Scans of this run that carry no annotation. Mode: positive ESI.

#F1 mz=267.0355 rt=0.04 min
  73.0474=999
  91.0579=960
  229.0014=418
  252.9833=300
  265.0197=225
  267.0353=206
  227.0226=112
  251.0047=75
  211.0276=72
  225.0428=69
  247.0128=52
  248.9892=44
  240.9476=37
  114.0744=31
  75.0275=30
  254.9627=27
  250.9696=26
  61.0117=25

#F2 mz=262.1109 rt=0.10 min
  239.0947=999
  91.0578=464
  73.0475=452
  221.0850=117
  104.1215=40

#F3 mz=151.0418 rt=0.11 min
  151.0414=999
  95.0860=626
  109.0652=502
  105.0703=486
  67.0550=452
  81.0706=436
  73.0475=388
  75.0442=357
  100.9360=338
  93.0550=297
  91.0581=296
  109.1012=279
  123.0804=252
  69.0456=202
  95.0497=177

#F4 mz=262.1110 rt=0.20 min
  239.0950=999
  91.0579=530
  73.0475=442
  221.0838=67
  129.1516=49
  110.9739=38
  114.0734=38
  142.9441=38
  100.8797=36

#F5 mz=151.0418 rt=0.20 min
  151.0408=999
  95.0860=695
  123.0802=461
  93.0544=431
  109.0648=427
  81.0702=426
  100.9359=392
  67.0548=380
  109.1014=379
  105.0703=344
  73.0469=323
  107.0860=286
  91.0580=272
  75.0442=271
  133.0662=251
  75.0269=249
  110.0106=245
  123.0437=241

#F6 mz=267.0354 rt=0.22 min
  73.0474=999
  91.0579=951
  229.0015=409
  252.9834=275
  267.0356=229
  265.0200=223
  227.0221=120
  251.0045=89
  211.0272=66
  247.0129=61
  225.0425=57
  248.9890=49
  240.9468=45
  114.0736=42
  223.0279=28
  75.0268=28
  61.0112=28
  250.9706=28

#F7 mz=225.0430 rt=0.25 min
  225.0427=999
  211.0100=35
  91.0577=32
  93.0544=24
  209.0107=22
  207.0324=22
  73.0473=20
  75.0441=17
  209.0304=14
  118.1176=12

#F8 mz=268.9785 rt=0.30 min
  268.9782=999
  77.9188=30
  95.1314=29
  61.0259=26

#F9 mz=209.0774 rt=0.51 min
  186.0612=999
  158.0663=522
  176.0769=326
  204.0718=207
  140.0557=83
  162.9935=77
  168.0507=74
  209.0778=68
  203.9519=24
  204.9282=16
  186.0093=13
  181.0825=12
  163.0754=11
  150.8193=10

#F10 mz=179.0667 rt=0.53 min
  156.0506=999
  133.0347=770
  151.0452=411
  174.0612=406
  174.0250=143
  179.0654=140
  115.0242=102
  138.0401=50
  133.1013=16
  161.0962=13
  95.0862=12
  128.0192=12
  97.0141=12
  118.0348=10
  156.0137=10

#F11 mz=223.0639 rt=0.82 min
  192.9645=999
  220.1954=495
  223.0629=389
  208.9586=262
  135.0805=211
  177.0912=186
  126.9551=179
  91.0581=178
  163.0757=170
  73.0475=170
  58.0176=159

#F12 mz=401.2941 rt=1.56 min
  74.0971=999
  218.1955=235
  183.1619=140
  303.3168=62
  52.9286=48

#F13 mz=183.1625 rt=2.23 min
  74.0971=999
  113.9639=304
  131.9743=130
  57.0707=100
  72.9379=95
  155.9754=89
  141.9588=67
  177.9559=52
  159.9698=48
  123.0804=46
  109.0655=39
  116.9662=37
  117.9666=37
  159.9457=36
  139.9836=34
  141.9773=34
  137.0964=32
  97.9696=31

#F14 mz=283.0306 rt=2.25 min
  268.9783=999
  89.0601=515
  266.9987=182
  157.3515=74
  84.5256=64

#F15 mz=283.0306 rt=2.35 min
  268.9785=999
  89.0603=247
  221.3631=182
  129.8111=78
  77.0347=76
  50.7083=76
  96.6821=75
  206.4332=72
  116.2736=71

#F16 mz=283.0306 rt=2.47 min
  268.9778=999
  89.0600=455
  51.0347=86
  133.0857=86

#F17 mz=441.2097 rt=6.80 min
  441.2094=999
  310.3043=58
  74.0970=58
  155.9859=50
  418.7599=44

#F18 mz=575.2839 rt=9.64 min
  575.2836=999
  455.3369=177
  219.0173=128
  142.9388=55
  303.3220=36
  63.9186=36
  495.3239=32
  314.2770=28
  189.1673=24

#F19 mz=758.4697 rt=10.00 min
  605.4235=999
  184.0735=154
  605.3116=51
  602.1615=26
  303.3118=24
  409.7787=21

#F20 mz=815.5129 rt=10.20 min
  184.0734=999
  815.5135=767
  86.0970=151
  124.9999=107
  185.0766=91
  60.0816=49
  530.3857=38
  490.9332=35
  508.3714=35
  121.9789=35
  363.8436=31
  106.9270=30

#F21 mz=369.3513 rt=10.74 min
  147.1169=999
  161.1325=905
  369.3505=869
  109.1016=729
  95.0861=664
  81.0705=661
  135.1170=615
  83.0861=387
  175.1480=347
  69.0704=314
  107.0859=306
  121.1011=295
  149.1324=295
  133.1014=294
  93.0703=273
  123.1173=271
  97.1018=241
  119.0855=232

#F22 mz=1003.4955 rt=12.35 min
  799.5337=999
  497.3086=387
  90.9770=220
  299.0702=188
  543.2883=148
  259.0779=131
  583.2811=111
  537.2971=106
  347.1914=96
  158.9639=83
  97.0285=67
  281.0619=54
  340.8001=51
  934.3363=47

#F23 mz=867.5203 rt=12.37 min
  799.5334=999
  497.3090=341
  543.2925=130
  91.0394=56
  85.0289=47
  313.2733=44
  97.0286=40
  61.0290=39
  299.0715=37
  73.0289=36
  259.0775=33
  95.0860=30
  243.0840=28
  71.0860=26
  81.0704=22
  69.0339=21
  85.1018=20
  127.0386=20

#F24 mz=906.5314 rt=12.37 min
  799.5324=999
  497.3083=298
  216.7832=159
  543.2880=120
  226.9515=92
  158.9643=52
  97.0287=49
  85.0291=46
  303.3170=43
  90.9773=43
  73.0289=42
  91.0395=41
  74.0970=38
  81.0706=32
  313.2736=32
  303.3495=25
  69.0343=24
  109.1017=23

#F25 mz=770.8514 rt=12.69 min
  226.9513=999
  90.9770=575
  158.9643=543
  362.9238=99
  402.2829=43
  128.0639=40
  205.1442=37
  127.0908=37
  234.0011=34
  54.9603=32

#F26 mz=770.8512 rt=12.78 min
  226.9516=999
  90.9772=581
  158.9641=527
  362.9250=112
  294.9390=47
  184.0734=43
  502.3155=35
  425.7069=33

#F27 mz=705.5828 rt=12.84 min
  705.5842=999
  129.9879=118
  90.9769=79
  295.9064=61
  303.3341=54
  485.0944=52
  515.2536=51
  78.0912=42
  55.9090=42

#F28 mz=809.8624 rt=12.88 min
  184.0733=999
  265.9622=679
  226.9520=525
  129.9878=509
  90.9772=414
  158.9641=339
  86.0969=192
  197.9747=177
  185.0765=148
  401.9362=84
  692.4016=67
  62.9825=65
  387.3057=65
  689.7994=56
  471.7132=54

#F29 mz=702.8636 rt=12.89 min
  226.9515=999
  90.9771=663
  158.9641=528
  226.9259=50
  303.3215=49
  362.9257=48
  414.0193=25
  414.3541=24
  111.8761=23
  55.9602=22
  58.0197=21
  50.9587=21
  91.0928=20

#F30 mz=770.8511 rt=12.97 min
  226.9517=999
  90.9771=591
  158.9642=553
  362.9245=134
  218.2114=59
  218.2356=56
  303.3351=42
  466.3947=34
  294.9356=32
  124.1496=32
  272.6954=28
  109.8778=25

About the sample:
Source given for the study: environmental samples
MS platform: Q Exactive HF
Preparation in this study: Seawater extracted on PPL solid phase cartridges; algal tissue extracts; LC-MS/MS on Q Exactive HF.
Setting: kelp forest site 2
Material: algal tissue extract
Study: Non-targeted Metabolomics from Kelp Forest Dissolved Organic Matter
